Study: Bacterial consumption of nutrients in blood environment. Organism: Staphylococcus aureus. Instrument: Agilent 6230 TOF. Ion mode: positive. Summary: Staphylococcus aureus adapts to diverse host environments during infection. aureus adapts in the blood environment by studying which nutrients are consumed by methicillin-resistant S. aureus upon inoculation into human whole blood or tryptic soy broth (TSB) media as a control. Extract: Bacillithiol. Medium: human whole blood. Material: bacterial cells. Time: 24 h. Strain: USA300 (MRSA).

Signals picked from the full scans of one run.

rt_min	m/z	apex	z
1.56	310.981	2.4e4	-
1.56	308.132	2.0e4	-
1.56	242.287	2.0e4	-
1.56	486.113	1.9e4	-
1.56	506.478	1.7e4	-
1.56	298.348	1.7e4	-
1.56	218.153	1.6e4	-
1.56	190.960	1.4e4	-
1.56	312.364	1.4e4	-
1.56	614.940	1.4e4	-
1.56	138.091	1.2e4	-
1.56	469.116	1.2e4	-
1.56	445.086	1.2e4	-
1.56	550.506	1.1e4	-
1.56	235.207	1.1e4	-
1.56	418.265	1.1e4	-
1.56	336.325	1.1e4	-
1.56	794.611	9.7e3	-
1.56	434.306	9.3e3	-
1.57	190.056	4.1e4	-
1.57	202.219	3.8e4	-
1.57	108.082	3.7e4	-
1.57	93.091	3.6e4	-
1.57	136.112	3.3e4	-
1.57	454.392	3.0e4	-
1.57	326.956	2.9e4	-
1.57	131.962	2.8e4	-
1.57	280.147	2.4e4	-
1.57	354.988	2.4e4	-
1.57	314.308	2.0e4	-
1.57	413.049	1.8e4	-
1.57	166.103	1.8e4	-
1.57	230.250	1.8e4	-
1.57	144.172	1.6e4	-
1.57	304.299	1.6e4	-
1.57	460.331	1.6e4	-
1.57	781.306	1.5e4	-
1.59	424.349	4.9e4	-
1.59	496.306	4.6e4	1
1.59	450.360	4.2e4	-
1.59	139.120	3.8e4	-
1.59	449.349	2.8e4	-
1.59	452.379	2.7e4	-
1.59	419.042	1.5e4	-
1.59	475.106	1.4e4	-
1.59	414.348	1.1e4	-
1.59	479.009	1.0e4	-
1.59	98.094	9.7e3	-
1.61	360.981	2.7e4	-
1.61	456.074	1.4e4	-
1.61	649.154	1.4e4	-
1.61	512.138	8.2e3	-
1.62	186.056	5.2e4	-
1.62	238.158	4.8e4	-
1.62	80.974	4.3e4	-
1.62	358.984	4.2e4	-
1.62	198.131	4.0e4	-
1.62	174.147	3.6e4	-
1.62	391.292	2.0e4	-
1.62	205.092	1.8e4	-
1.62	92.071	1.7e4	-
1.62	199.062	1.5e4	-
1.62	515.416	1.4e4	-
1.62	736.143	1.3e4	-
1.62	257.189	1.0e4	-
1.64	173.059	4.5e4	-
1.64	134.083	4.2e4	-
1.64	187.042	3.7e4	-
1.64	412.049	3.4e4	-
1.64	100.988	1.3e4	-
1.64	237.153	1.3e4	-
1.64	133.960	1.3e4	-
1.64	457.354	1.2e4	-
1.64	572.394	1.1e4	-
1.64	776.553	7.8e3	-
1.66	236.120	4.6e4	-
1.66	429.366	2.9e4	-
1.66	201.118	2.2e4	-
1.66	305.172	2.0e4	-
1.66	520.441	1.2e4	-
1.66	517.371	1.1e4	-
1.66	812.542	1.1e4	-
1.66	182.077	9.8e3	-
1.66	355.987	8.7e3	-
1.66	271.240	8.0e3	-
1.67	399.305	2.6e4	-
1.67	256.275	1.4e4	-
1.67	284.306	1.4e4	-
1.69	148.099	5.2e4	-
1.69	285.090	3.8e4	-
1.69	112.999	2.4e4	-
1.69	256.089	2.3e4	-
1.69	401.349	2.2e4	-
1.69	261.134	2.0e4	-
1.69	365.171	2.0e4	1
1.69	176.086	1.9e4	-
1.69	458.380	1.6e4	-
1.69	425.349	1.5e4	-
1.69	361.237	9.5e3	-
1.69	556.279	9.1e3	-
